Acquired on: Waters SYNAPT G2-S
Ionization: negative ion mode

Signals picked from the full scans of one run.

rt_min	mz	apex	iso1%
7.22	391.012	2.7e2	-
7.22	289.075	2.6e2	-
7.22	211.040	2.4e2	-
7.24	195.139	3.3e3	-
7.24	277.021	2.6e3	-
7.24	328.123	2.1e3	28
7.24	333.192	1.5e3	-
7.24	553.103	1.3e3	-
7.24	231.033	8.4e2	-
7.24	323.152	6.4e2	-
7.24	296.187	3.8e2	-
7.24	379.048	3.3e2	-
7.24	259.010	2.8e2	-
7.24	348.187	2.8e2	-
7.24	377.234	2.8e2	-
7.24	415.234	2.4e2	-
7.24	267.161	2.2e2	-
7.26	228.160	1.4e3	-
7.26	342.138	1.2e3	26
7.26	1009.465	9.1e2	-
7.26	314.106	6.2e2	-
7.26	218.996	4.7e2	-
7.26	555.046	4.4e2	-
7.26	209.154	4.2e2	-
7.26	439.160	3.4e2	-
7.26	223.039	3.3e2	-
7.26	327.109	2.8e2	-
7.26	345.157	2.7e2	-
7.26	634.232	2.3e2	-
7.27	240.160	1.1e3	-
7.27	395.207	5.6e2	-
7.27	288.000	4.6e2	-
7.27	367.013	4.3e2	-
7.27	527.037	4.0e2	-
7.29	254.996	1.2e3	18
7.29	369.192	8.3e2	-
7.29	411.978	7.3e2	-
7.29	516.287	7.0e2	-
7.29	175.040	3.6e2	-
7.29	214.965	2.4e2	-
7.31	226.145	3.3e3	-
7.31	413.182	2.9e3	-
7.31	252.160	1.9e3	-
7.31	253.144	1.5e3	21
7.31	252.042	1.4e3	-
7.31	243.160	1.3e3	-
7.31	393.028	9.9e2	16
7.31	384.160	6.4e2	-
7.31	547.016	6.1e2	-
7.31	311.186	4.6e2	-
7.31	341.152	2.4e2	-
7.32	496.274	1.4e3	32
7.32	526.038	1.1e3	-
7.32	251.095	6.2e2	-
7.32	297.077	5.7e2	-
7.32	279.160	4.9e2	-
7.32	407.171	3.7e2	-
7.35	377.034	1.3e3	30
7.35	365.194	7.5e2	-
7.35	314.052	6.5e2	-
7.35	195.069	3.9e2	-
7.35	130.966	3.7e2	-
7.35	383.026	2.9e2	-
7.37	470.186	8.7e2	36
7.37	533.234	6.6e2	21
7.37	393.155	5.5e2	-
7.37	362.981	4.7e2	-
7.37	283.024	4.2e2	-
7.37	322.115	3.4e2	-
7.37	297.170	2.5e2	-
7.39	363.181	4.3e3	-
7.39	264.124	2.1e3	-
7.39	199.996	6.9e2	35
7.39	501.166	6.3e2	-
7.39	955.449	3.0e2	-
7.40	283.061	3.7e3	-
7.40	364.997	3.5e3	20
7.40	380.974	3.3e3	17
7.40	309.134	3.1e3	15
7.40	353.124	2.9e3	17
7.40	285.040	2.6e3	14
7.40	344.154	1.5e3	-
7.40	301.017	5.2e2	-
7.40	268.037	4.6e2	-
7.42	447.237	7.6e2	-
7.42	327.051	5.9e2	-
7.42	313.061	5.7e2	-
7.42	376.995	3.8e2	-
7.42	348.183	3.0e2	-
7.42	493.243	2.3e2	-
7.44	1067.542	1.7e3	65
7.44	1113.549	1.5e3	52
7.44	193.088	9.4e2	-
7.44	304.068	3.9e2	-
7.44	481.175	3.8e2	-
7.46	647.380	7.6e2	-
7.46	319.117	7.4e2	-
7.46	400.996	5.6e2	-
7.46	281.138	3.1e2	-
7.47	284.032	2.3e3	-
7.47	207.069	1.2e3	14
7.47	349.039	1.2e3	-
7.47	290.142	1.2e3	19
7.47	384.077	5.0e2	-
7.47	367.177	4.8e2	-
7.47	302.143	3.3e2	-
7.47	267.030	3.0e2	-
7.47	387.145	2.8e2	-
7.47	370.166	2.5e2	-
7.47	207.139	2.5e2	-
7.49	525.247	1.2e3	29
7.49	364.184	9.1e2	-
7.49	371.078	4.7e2	-
7.49	793.348	4.5e2	32
7.49	309.104	4.5e2	-
7.49	808.323	3.9e2	-
7.51	1037.535	9.0e2	-
7.51	277.143	6.1e2	-
7.51	233.118	5.1e2	-
7.51	588.213	4.2e2	-
7.51	409.184	3.4e2	-
7.51	394.195	3.2e2	-
7.51	362.166	2.9e2	-
7.54	624.321	5.9e2	52
7.54	392.991	4.2e2	-
7.54	197.155	3.4e2	-
7.54	351.018	3.3e2	-
7.54	196.983	2.8e2	-
7.54	361.202	2.7e2	-
7.54	270.051	2.5e2	-
7.55	349.165	1.8e3	27
7.55	311.222	1.2e3	-
7.55	183.102	1.2e3	-
7.55	329.106	8.7e2	-
7.55	403.175	7.0e2	-
7.55	353.105	3.5e2	-
7.55	207.993	2.5e2	-
7.55	383.208	2.3e2	-
7.55	313.239	2.3e2	-
7.57	285.076	3.2e3	18
7.57	351.181	2.9e3	24
7.57	277.109	6.2e2	-
7.57	174.956	6.2e2	-
7.57	358.133	3.8e2	-
7.57	370.169	3.1e2	-
7.59	335.186	5.3e2	-
7.59	317.104	2.6e2	-
7.59	322.047	2.3e2	-
7.60	313.111	6.0e2	-
7.62	309.101	1.2e3	27
7.62	361.166	5.0e2	-
7.62	535.052	4.8e2	-
7.62	359.062	3.8e2	-
7.62	315.254	2.8e2	-
7.62	530.068	2.5e2	-
7.64	953.440	8.6e2	43
7.64	281.102	4.0e2	-
7.66	311.149	6.2e2	-
7.66	309.207	5.1e2	-
7.66	386.164	4.4e2	-
7.66	343.049	4.2e2	-
7.66	335.150	3.2e2	-
7.67	365.196	5.9e2	-
7.67	309.171	4.5e2	-
7.69	342.139	9.7e2	-
7.69	275.096	8.9e2	-
7.69	352.055	3.1e2	-
7.69	515.071	3.1e2	-
7.72	535.255	2.2e3	-
7.72	351.054	2.1e3	12
7.72	223.171	4.3e2	-
7.74	499.720	4.7e2	-
7.74	294.143	4.7e2	-
7.74	372.188	2.5e2	-
7.75	301.157	1.1e3	-
7.75	954.444	5.6e2	-
7.75	433.230	3.8e2	-
7.75	602.192	2.6e2	-
7.77	253.108	3.6e2	-
7.77	555.040	2.2e2	-
7.79	793.403	2.7e3	50
7.79	313.239	2.6e3	-
7.79	293.140	2.3e3	-
7.79	359.207	1.7e3	-
7.79	815.384	2.7e2	-
7.79	891.377	2.5e2	-
7.80	791.385	5.1e2	43
7.82	323.024	5.1e2	-
7.82	299.057	3.7e2	-
7.82	375.179	3.3e2	-
7.82	333.133	2.7e2	-
7.82	188.986	2.2e2	-
7.84	283.061	3.0e3	22
7.84	268.038	7.5e2	-
7.84	403.047	6.5e2	-
7.84	398.127	4.2e2	-
7.86	379.014	1.6e3	19
7.86	255.103	4.2e2	-
7.86	379.176	3.0e2	-
7.87	954.448	3.7e2	-
